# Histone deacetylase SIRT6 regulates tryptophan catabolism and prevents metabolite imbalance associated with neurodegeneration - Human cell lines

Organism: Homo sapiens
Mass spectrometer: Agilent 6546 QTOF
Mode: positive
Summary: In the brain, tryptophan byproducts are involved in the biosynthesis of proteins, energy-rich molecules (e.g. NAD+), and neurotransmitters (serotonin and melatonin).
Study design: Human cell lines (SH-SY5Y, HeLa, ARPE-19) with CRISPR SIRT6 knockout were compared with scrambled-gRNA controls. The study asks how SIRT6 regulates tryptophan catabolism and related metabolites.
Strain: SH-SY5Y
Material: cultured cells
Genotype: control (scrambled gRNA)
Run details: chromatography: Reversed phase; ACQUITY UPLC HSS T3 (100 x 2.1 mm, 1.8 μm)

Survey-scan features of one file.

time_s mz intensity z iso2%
488 991.062 1.8e5 2 -
488 933.119 1.4e5 1 -
492 140.068 1.7e5 - -
493 272.131 5.8e5 1 5
495 204.123 2.3e5 1 -
497 260.185 3.1e5 1 -
500 321.598 1.4e6 2 -
500 642.188 3.6e5 1 13
502 198.127 8.1e5 1 -
504 291.116 1.8e5 1 -
507 273.167 1.3e5 1 -
508 130.159 5.8e5 1 -
510 515.168 5.4e5 1 8
513 64.016 6.1e6 - -
517 309.127 4.0e6 1 4
517 355.063 3.0e6 1 5
517 331.108 4.6e5 1 5
517 377.045 3.1e5 1 5
517 238.107 1.8e5 - -
518 352.132 2.1e5 - -
520 353.118 1.7e7 1 -
520 375.098 1.2e6 1 5
520 335.105 5.7e5 1 4
520 727.206 3.6e5 1 -
520 705.225 3.4e5 1 -
520 391.072 1.7e5 1 -
520 356.116 1.6e5 1 -
530 218.211 3.2e5 - -
532 486.135 3.0e5 1 -
532 174.185 1.9e5 - -
534 232.227 2.9e5 1 -
539 185.115 7.4e6 1 1
539 163.133 2.1e6 1 -
539 180.159 3.8e5 - -
539 107.070 2.3e5 - -
539 201.088 1.5e5 - -
541 160.043 3.8e5 - -
541 357.087 3.3e5 1 -
541 335.105 2.7e5 1 -
547 331.208 1.4e5 1 -
548 988.589 1.6e5 1 10
548 988.647 1.5e5 1 10
548 988.706 1.5e5 1 11
548 988.530 1.3e5 1 12
548 988.824 1.3e5 1 19
554 229.141 2.7e5 1 -
561 241.068 2.7e6 1 2
561 236.113 7.9e5 1 -
561 159.065 6.6e5 1 -
561 257.042 2.5e5 1 -
562 456.127 1.5e7 1 8
562 478.107 1.2e6 1 11
562 933.225 6.0e5 1 30
562 297.090 1.4e5 - -
562 494.080 1.3e5 - -
564 273.167 1.8e5 - -
569 207.099 3.3e5 1 -
571 317.193 1.2e5 - -
578 161.096 2.5e5 - -
591 425.137 1.3e5 - -
592 246.242 2.2e5 - -
593 144.138 1.4e5 - -
596 260.258 1.3e5 - -
597 528.179 5.3e5 1 -
597 550.161 3.4e5 1 -
597 353.116 1.3e5 - -
599 262.237 1.4e5 - -
604 367.132 2.7e5 1 -
604 687.214 2.0e5 1 15
612 335.107 1.3e7 1 4
612 357.089 1.2e7 1 4
612 691.187 1.0e7 1 13
612 160.043 3.9e6 1 5
612 373.061 1.0e6 1 12
612 176.070 9.8e5 1 -
612 352.132 9.0e5 1 5
612 494.141 7.6e5 - -
612 380.163 6.4e5 1 5
612 510.168 3.6e5 - -
612 713.167 3.4e5 1 -
612 669.204 2.8e5 - -
612 707.159 1.5e5 - -
619 528.179 1.6e5 1 -
622 266.172 5.4e5 1 -
622 244.190 4.8e5 1 -
627 144.138 2.3e5 - -
633 140.068 1.9e5 - -
633 687.214 1.3e5 1 15
637 200.164 1.5e5 - -
643 279.039 2.4e5 - -
645 299.110 1.5e5 1 -
647 274.274 2.7e5 1 -
648 213.146 3.3e5 1 -
651 158.154 1.3e5 - -
652 290.269 3.7e5 1 -
658 343.295 1.6e5 1 -
668 345.086 1.6e5 1 -
670 207.135 1.4e5 1 -
673 227.125 7.3e5 1 -
673 205.143 1.7e5 - -
676 158.154 1.6e5 - -
680 230.248 4.9e5 1 -
688 158.154 5.3e5 1 -
688 272.258 1.6e5 1 -
690 172.169 1.6e6 1 -
697 158.154 7.0e5 1 -
702 271.188 1.9e5 - -
705 214.089 1.2e5 1 -
710 657.234 2.4e5 - -
718 309.130 4.5e5 1 -
720 277.179 1.3e5 - -
721 788.461 1.8e5 - -
722 172.169 5.7e5 1 -
727 787.959 2.1e5 - -
732 258.279 3.7e5 1 -
735 304.299 2.5e5 1 -
741 366.139 1.6e5 - -
746 398.241 4.4e6 1 3
746 393.286 4.4e6 1 4
746 421.317 4.1e6 1 4
746 773.493 1.7e6 1 12
746 376.259 1.3e6 1 4
746 414.215 3.7e5 1 11
746 768.537 3.4e5 1 -
746 796.568 1.8e5 - -
746 789.465 1.3e5 1 -
754 460.268 1.4e5 - -
756 111.020 1.9e5 - -
759 91.504 2.7e5 - -
761 288.253 1.7e5 1 -
761 186.185 1.4e5 - -
764 209.190 1.2e6 1 1
764 90.507 6.5e5 - -
764 191.179 4.1e5 1 -
764 153.127 2.4e5 1 -
764 135.117 1.6e5 1 -
771 184.985 1.4e5 - -
777 332.330 1.4e5 1 -
785 284.331 8.0e5 1 2
802 214.216 4.2e5 1 -
804 64.034 1.9e5 - -
805 299.182 1.4e5 1 -
812 200.201 1.3e5 1 -
815 299.219 1.3e5 1 -
819 64.026 3.0e5 - -
820 262.180 1.2e5 - -
825 312.362 4.6e5 1 3
827 370.201 3.3e5 1 -
827 347.125 2.5e5 1 -
827 279.101 1.3e5 - -
830 65.019 1.6e5 - -
834 105.042 1.6e5 - -
835 313.234 1.9e5 1 3
842 243.135 1.8e5 1 -
842 266.211 1.6e5 1 -
848 235.169 1.4e5 - -
850 140.068 3.9e5 - -
856 322.237 1.5e5 - -
863 313.234 1.7e5 1 -
863 269.208 1.5e5 1 -
863 336.310 1.3e5 1 -
871 219.174 1.7e5 - -
873 281.172 1.9e6 1 2
873 259.190 5.9e5 1 -
873 304.248 3.6e5 1 -
881 790.558 2.3e5 1 -
883 144.982 3.8e5 1 44
883 301.141 2.7e5 1 -
883 730.537 2.2e5 1 -
883 279.159 1.8e5 1 -
883 124.087 1.7e5 - -
883 324.216 1.7e5 1 -
883 732.551 1.6e5 1 13
889 90.976 1.5e5 - -
890 256.263 3.3e5 - -
891 270.242 6.0e5 1 -
893 60.044 4.0e5 - -
918 425.214 5.4e5 1 -
918 448.290 4.9e5 1 -
929 644.493 2.0e5 1 -
931 600.467 3.1e5 1 7
931 605.422 1.8e5 1 10
934 556.441 4.3e5 1 7
934 561.396 2.9e5 1 7
935 732.546 1.5e5 1 -
936 512.415 5.9e5 1 6
936 517.370 3.8e5 1 6
936 540.446 1.5e5 1 8
938 688.519 2.1e5 1 11
938 693.474 1.5e5 1 -
939 473.344 6.6e5 1 6
939 468.389 5.9e5 1 6
939 496.420 2.9e5 1 7
940 429.318 1.0e6 1 4
940 424.363 4.4e5 1 5
940 452.394 3.2e5 1 5
940 644.493 2.9e5 1 10
940 649.448 1.7e5 1 10
941 385.292 6.3e5 1 4
941 408.368 4.7e5 1 -
